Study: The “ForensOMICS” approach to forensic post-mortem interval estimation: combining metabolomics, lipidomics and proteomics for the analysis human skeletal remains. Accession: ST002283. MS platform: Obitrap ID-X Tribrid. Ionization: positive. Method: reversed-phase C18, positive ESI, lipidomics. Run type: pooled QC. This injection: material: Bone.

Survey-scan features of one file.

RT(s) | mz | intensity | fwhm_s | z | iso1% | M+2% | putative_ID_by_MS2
704 | 806.7225 | 6.8e6 | 7 | 1 | 65 | 27 | TG 47:2, C50H92O6 [M+NH4]+
704 | 834.7503 | 3.5e6 | 7 | 1 | 53 | 18 |
705 | 832.7380 | 8.4e6 | 7 | 1 | 63 | - | TG 49:3, C52H94O6 [M+NH4]+
705 | 860.7655 | 3.8e6 | 8 | 1 | 58 | - |
706 | 549.4158 | 7.1e6 | 97 | 2 | 64 | - |
706 | 579.4260 | 6.2e6 | 120 | - | - | - |
706 | 660.4846 | 5.2e6 | 72 | - | - | - |
706 | 527.4027 | 5.0e6 | 120 | 1 | 24 | - |
706 | 578.0784 | 2.7e6 | 16 | - | - | - |
706 | 535.9019 | 2.6e6 | 25 | - | - | - |
706 | 624.4555 | 2.4e6 | 53 | - | - | - |
708 | 579.9278 | 3.8e6 | 85 | - | - | - |
708 | 886.7827 | 4.2e6 | 6 | 1 | 64 | - |
709 | 858.7533 | 9.8e6 | 7 | 1 | 59 | - | TG 51:4, C54H96O6 [M+NH4]+
710 | 884.7689 | 4.6e6 | 6 | 1 | 59 | - |
712 | 535.4002 | 4.0e6 | 95 | - | - | - |
712 | 557.9147 | 3.1e6 | 89 | - | - | - |
712 | 948.8007 | 2.9e6 | 5 | 1 | 66 | - |
712 | 594.4450 | 2.6e6 | 75 | - | - | - |
712 | 563.4029 | 2.6e6 | 62 | - | - | - |
712 | 950.8145 | 5.0e6 | 5 | 1 | 60 | 20 |
712 | 927.7402 | 2.4e6 | 5 | 1 | 71 | 29 | C59H100O6 [M+Na]+
713 | 922.7848 | 1.3e7 | 6 | 1 | 68 | - | TG 56:7, C59H100O6 [M+NH4]+
713 | 548.7278 | 2.4e6 | 27 | - | - | - |
715 | 799.6781 | 5.2e6 | 5 | 1 | 52 | - |
716 | 825.6934 | 1.0e7 | 7 | 1 | 55 | - | C51H94O6 [M+Na]+
717 | 794.7227 | 7.1e7 | 5 | 1 | 54 | 17 |
717 | 768.7072 | 1.0e7 | 5 | 1 | 46 | 13 |
718 | 820.7383 | 2.1e8 | 6 | 1 | 58 | 20 | TG 48:2, C51H94O6 [M+NH4]+
718 | 857.5981 | 4.3e6 | 46 | - | - | - |
718 | 1124.8227 | 3.7e6 | 8 | 1 | 61 | 26 |
718 | 1168.8485 | 3.3e6 | 12 | - | - | - |
718 | 1052.7652 | 2.4e6 | 12 | 1 | 50 | - |
718 | 1081.7997 | 2.4e6 | 10 | 1 | 33 | - |
718 | 901.6241 | 2.3e6 | 16 | 2 | 107 | - |
719 | 876.7888 | 9.2e6 | 7 | 1 | 24 | 5 |
719 | 846.7531 | 3.1e8 | 6 | 1 | 58 | 25 | TG 50:3, C53H96O6 [M+NH4]+
720 | 851.7083 | 1.4e7 | 6 | 1 | 55 | 21 | C53H96O6 [M+Na]+
720 | 1080.7967 | 3.4e6 | 11 | - | - | - |
720 | 875.7836 | 2.9e7 | 9 | - | - | - |
